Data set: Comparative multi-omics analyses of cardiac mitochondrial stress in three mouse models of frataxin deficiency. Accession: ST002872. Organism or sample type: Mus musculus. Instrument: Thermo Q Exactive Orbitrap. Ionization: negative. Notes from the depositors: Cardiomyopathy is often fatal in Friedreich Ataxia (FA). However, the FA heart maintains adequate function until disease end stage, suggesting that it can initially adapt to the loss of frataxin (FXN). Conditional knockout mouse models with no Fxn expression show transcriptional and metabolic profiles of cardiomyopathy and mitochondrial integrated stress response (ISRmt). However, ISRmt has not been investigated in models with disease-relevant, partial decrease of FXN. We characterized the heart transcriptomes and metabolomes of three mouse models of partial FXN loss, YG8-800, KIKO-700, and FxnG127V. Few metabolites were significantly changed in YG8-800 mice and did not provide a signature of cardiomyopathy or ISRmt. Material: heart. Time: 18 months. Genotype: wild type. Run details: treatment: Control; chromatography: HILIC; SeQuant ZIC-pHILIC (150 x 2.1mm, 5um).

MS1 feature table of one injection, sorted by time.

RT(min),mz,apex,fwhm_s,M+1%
11.59,146.028,1.1e5,8,-
11.59,135.045,9.7e4,452,-
11.59,156.998,5.8e4,70,-
11.59,365.063,4.8e4,7,-
11.59,185.082,4.6e4,90,-
11.59,204.033,4.1e4,10,-
11.59,95.976,3.9e4,10,-
11.59,291.027,3.7e4,8,-
11.59,238.108,3.6e4,12,-
11.61,173.045,7.1e4,49,-
11.61,130.999,4.1e4,26,-
11.61,202.072,3.4e4,12,-
11.61,203.067,2.9e4,7,-
11.61,174.946,2.2e4,12,-
11.63,634.152,1.0e5,7,-
11.63,302.055,8.8e4,11,-
11.63,160.025,6.9e4,23,-
11.63,258.038,6.1e4,7,-
11.63,269.088,6.1e4,10,-
11.63,656.135,4.3e4,5,-
11.63,126.056,3.9e4,66,-
11.63,345.214,2.5e4,11,-
11.65,160.061,2.8e5,10,-
11.65,132.024,1.6e5,16,-
11.65,682.127,5.8e4,12,-
11.65,372.971,5.6e4,26,-
11.65,250.031,4.6e4,5,-
11.65,294.993,4.4e4,24,-
11.65,337.078,4.4e4,13,-
11.65,294.083,3.8e4,10,-
11.65,220.028,3.4e4,9,-
11.65,304.115,3.0e4,16,-
11.65,89.027,2.8e4,10,-
11.65,280.020,2.8e4,6,-
11.67,766.107,2.8e5,14,25
11.67,323.047,1.5e5,6,-
11.67,402.125,1.3e5,7,-
11.67,487.100,1.2e5,11,-
11.67,788.089,9.3e4,13,30
11.67,456.085,4.7e4,5,-
11.67,313.004,3.3e4,28,-
11.67,149.024,2.9e4,7,-
11.67,155.010,2.7e4,16,-
11.67,177.032,2.7e4,7,-
11.67,428.026,2.4e4,10,-
11.69,547.121,2.8e5,10,15
11.69,267.072,1.9e5,14,-
11.69,155.071,3.2e4,67,-
11.71,252.055,2.3e5,11,-
11.71,305.995,1.5e5,19,-
11.71,620.137,1.3e5,9,23
11.71,170.046,1.1e5,16,-
11.71,383.972,7.2e4,16,-
11.71,642.119,6.2e4,9,-
11.71,251.989,6.1e4,15,-
11.71,213.017,5.9e4,14,-
11.71,461.096,5.6e4,11,-
11.71,483.078,4.8e4,14,-
11.71,230.007,4.3e4,11,-
11.71,119.038,3.5e4,23,-
11.71,138.056,3.3e4,50,-
11.71,177.032,3.0e4,19,-
11.71,109.008,2.4e4,19,-
11.73,132.069,1.9e5,11,-
11.73,265.068,1.1e5,11,-
11.73,251.052,8.5e4,26,-
11.73,287.037,5.7e4,11,-
11.73,203.023,4.6e4,103,-
11.73,134.895,3.6e4,59,-
11.73,599.092,3.1e4,5,-
11.73,429.059,2.9e4,6,-
11.73,309.019,2.5e4,7,-
11.73,324.057,2.5e4,6,-
11.75,133.027,2.5e5,12,-
11.75,501.075,6.7e4,12,-
11.75,479.093,5.8e4,12,-
11.75,143.976,5.6e4,11,-
11.75,331.013,5.1e4,13,-
11.75,151.999,3.8e4,88,-
11.75,179.997,3.3e4,39,-
11.75,131.054,2.6e4,47,-
11.77,442.069,2.3e5,9,13
11.77,421.024,1.7e5,9,-
11.77,289.026,9.7e4,9,-
11.77,303.023,8.6e4,10,-
11.77,343.118,8.4e4,14,-
11.77,231.955,7.7e4,12,-
11.77,253.050,6.7e4,11,-
11.77,259.057,6.4e4,11,-
11.77,326.906,5.6e4,10,-
11.77,440.050,5.5e4,8,-
11.77,458.046,4.9e4,10,-
11.77,122.033,3.9e4,30,-
11.77,115.921,3.9e4,11,-
11.77,377.997,3.3e4,5,-
11.77,322.073,3.2e4,6,-
11.77,168.030,3.2e4,14,-
11.77,268.937,2.7e4,9,-
11.77,172.025,2.2e4,26,-
11.79,244.023,2.3e5,9,-
11.79,309.032,1.4e5,13,-
11.79,154.012,1.1e5,15,-
11.79,285.979,5.0e4,8,-
11.79,399.979,5.0e4,8,-
11.79,418.069,4.1e4,10,-
11.79,72.009,3.5e4,20,-
11.79,274.104,3.3e4,21,-
11.79,443.006,3.0e4,8,-
11.79,322.000,2.9e4,6,-
11.79,125.900,2.4e4,14,-
11.79,312.057,2.3e4,9,-
11.81,78.959,2.8e5,13,-
11.81,122.025,1.9e5,24,-
11.81,214.033,1.9e5,15,-
11.81,279.027,9.2e4,15,-
11.81,210.910,9.0e4,10,-
11.81,282.944,8.5e4,9,-
11.81,132.040,7.3e4,10,-
11.81,112.015,4.4e4,93,-
11.81,267.939,3.3e4,9,-
11.81,132.014,3.1e4,11,-
11.81,146.013,2.7e4,46,-
11.81,189.962,2.7e4,8,-
11.81,136.964,2.4e4,6,-
11.81,163.004,2.1e4,18,-
11.84,222.978,1.2e5,9,-
11.84,217.083,5.4e4,13,-
11.84,344.917,5.2e4,11,-
11.84,287.987,5.0e4,10,-
11.84,132.047,4.5e4,6,-
11.84,362.928,4.5e4,8,-
11.84,214.021,3.3e4,14,-
11.84,390.071,3.3e4,8,-
11.84,139.999,3.1e4,39,-
11.84,142.998,2.8e4,30,-
11.86,236.015,1.5e5,8,-
11.86,428.057,1.0e5,9,-
11.86,540.053,4.5e4,23,-
11.86,407.012,3.8e4,6,-
11.86,397.079,3.4e4,6,-
11.86,189.989,3.4e4,14,-
11.86,247.093,3.3e4,10,-
11.86,143.021,2.8e4,45,-
11.86,239.088,2.8e4,8,-
11.86,92.034,2.4e4,37,-
11.86,112.012,2.4e4,9,-
11.86,217.008,2.3e4,13,-
11.86,205.071,2.2e4,26,-
11.86,135.020,2.2e4,23,-
11.88,291.049,1.7e5,8,-
11.88,192.988,1.0e5,8,-
11.88,88.988,6.9e4,29,-
11.88,189.040,5.8e4,33,-
11.88,185.045,3.2e4,11,-
11.88,284.950,2.5e4,9,-
11.88,182.009,2.5e4,30,-
11.88,118.005,2.4e4,19,-
11.88,118.918,2.1e4,13,-
11.90,230.022,8.9e4,15,-
11.90,144.006,8.3e4,53,-
11.90,133.052,7.5e4,150,-
11.90,225.061,6.6e4,11,-
11.90,361.007,6.5e4,9,-
11.90,580.122,4.9e4,11,-
11.90,326.026,4.8e4,13,-
11.90,116.972,4.3e4,9,-
11.90,208.029,4.0e4,6,-
11.90,168.066,3.7e4,13,-
11.90,119.030,3.3e4,31,-
11.90,243.062,3.2e4,10,-
11.90,177.032,3.0e4,24,-
11.90,187.061,2.9e4,10,-
11.90,524.980,2.7e4,6,-
11.90,109.000,2.6e4,103,-
11.90,406.902,2.4e4,6,-
11.90,238.108,2.3e4,9,-
11.90,149.034,2.3e4,10,-
11.92,247.049,2.9e5,14,-
11.92,270.102,2.9e5,423,-
11.92,261.073,2.3e5,9,-
11.92,145.051,2.3e5,13,-
11.92,99.006,1.7e5,60,-
11.92,172.958,1.4e5,9,-
11.92,355.041,1.0e5,6,-
11.92,208.935,9.6e4,8,-
11.92,283.029,8.7e4,10,-
11.92,242.052,8.5e4,6,-
11.92,223.020,7.9e4,9,-
11.92,367.105,7.4e4,8,-
11.92,127.003,6.1e4,11,-
11.92,235.953,4.6e4,8,-
11.92,210.931,4.4e4,5,-
11.92,278.981,3.8e4,9,-
11.92,267.012,3.3e4,5,-
11.92,352.104,2.9e4,6,-
11.92,192.911,2.8e4,8,-
11.92,232.979,2.5e4,6,-
11.92,181.009,2.5e4,8,-
11.92,100.987,2.2e4,25,-
11.92,136.033,2.2e4,15,-
